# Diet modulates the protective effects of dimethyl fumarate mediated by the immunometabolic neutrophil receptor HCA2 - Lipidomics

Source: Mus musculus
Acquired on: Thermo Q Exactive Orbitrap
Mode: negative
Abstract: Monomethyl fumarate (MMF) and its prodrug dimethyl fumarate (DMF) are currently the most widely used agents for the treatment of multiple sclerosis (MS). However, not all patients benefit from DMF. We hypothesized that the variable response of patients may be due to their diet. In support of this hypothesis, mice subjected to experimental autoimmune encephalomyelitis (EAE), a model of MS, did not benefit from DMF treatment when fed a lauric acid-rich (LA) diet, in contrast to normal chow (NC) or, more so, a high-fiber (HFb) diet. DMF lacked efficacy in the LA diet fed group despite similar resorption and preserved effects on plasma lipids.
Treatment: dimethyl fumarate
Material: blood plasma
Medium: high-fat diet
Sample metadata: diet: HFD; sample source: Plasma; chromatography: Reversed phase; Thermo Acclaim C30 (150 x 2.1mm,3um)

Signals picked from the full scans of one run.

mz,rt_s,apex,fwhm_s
2593.621,478,2.8e5,13
2415.669,478,2.3e5,23
2364.661,478,2.1e5,12
1949.060,478,1.3e5,30
2678.587,478,1.1e5,36
2611.608,478,9.5e4,23
2447.643,481,7.2e5,13
816.531,481,6.9e5,13
1812.081,481,6.0e5,19
1801.065,481,5.4e5,22
870.586,481,5.3e5,27
712.493,481,4.3e5,13
2514.627,481,3.7e5,16
843.550,481,3.7e5,17
1768.088,481,3.3e5,19
1594.107,481,3.0e5,10
2582.614,481,2.9e5,13
1689.099,481,2.8e5,14
1869.053,481,2.7e5,22
767.486,481,2.5e5,13
1742.055,481,2.4e5,17
1880.064,481,2.1e5,35
2551.628,481,2.0e5,23
2663.611,481,1.8e5,13
2538.619,481,1.8e5,15
976.551,481,1.7e5,17
2473.639,481,1.7e5,14
2651.589,481,1.6e5,36
2586.611,481,1.5e5,19
2571.605,481,1.4e5,13
2721.565,481,1.4e5,32
1125.556,481,1.4e5,13
911.534,481,1.3e5,13
2661.601,481,1.2e5,23
2627.589,481,1.2e5,33
2640.578,481,1.1e5,12
1024.505,481,1.1e5,13
1019.510,484,5.6e5,17
1683.059,484,4.8e5,23
752.523,484,4.5e5,14
968.562,484,3.6e5,14
830.497,484,2.1e5,13
2532.596,484,1.8e5,23
969.494,488,6.9e5,13
1098.510,488,5.1e5,23
684.542,488,3.9e5,13
763.578,488,3.7e5,10
1087.498,488,3.3e5,20
1751.044,488,2.8e5,23
823.597,488,2.7e5,34
1166.499,488,2.5e5,23
1821.043,488,1.6e5,14
1887.017,488,1.5e5,14
1234.484,488,1.4e5,14
1044.539,488,1.1e5,17
315.041,492,8.0e4,20
1542.830,495,6.3e5,13
784.551,495,5.9e5,17
995.512,495,5.5e5,13
804.519,495,3.1e5,17
808.513,495,2.8e5,24
1004.508,498,7.3e5,10
856.534,498,6.3e5,13
1582.105,498,5.9e5,13
1650.095,498,3.7e5,13
860.579,498,3.6e5,13
1719.081,498,3.2e5,24
1544.088,498,3.0e5,17
1613.081,498,2.4e5,20
1652.102,498,2.3e5,36
1786.068,498,1.9e5,13
1854.057,498,1.2e5,20
1054.523,501,6.1e5,13
789.589,501,4.3e5,10
1571.105,501,3.1e5,17
1570.107,501,1.6e5,24
1638.097,501,1.2e5,20
1792.091,505,7.7e5,18
1633.124,505,7.5e5,17
987.539,505,6.2e5,27
1504.115,505,5.5e5,17
770.511,505,5.1e5,14
1674.091,505,4.7e5,17
810.567,505,4.1e5,14
2412.663,505,3.3e5,14
1861.084,505,2.8e5,18
2377.667,505,2.7e5,14
834.567,505,2.6e5,18
1594.105,505,2.4e5,13
1863.088,505,9.8e4,33
894.587,508,7.7e5,18
840.533,508,7.4e5,18
2529.652,508,5.4e5,14
688.493,508,5.4e5,14
2532.663,508,4.9e5,14
1691.106,508,4.9e5,21
867.548,508,3.8e5,21
791.484,508,3.7e5,14
2430.676,508,3.6e5,14
2598.637,508,3.5e5,18
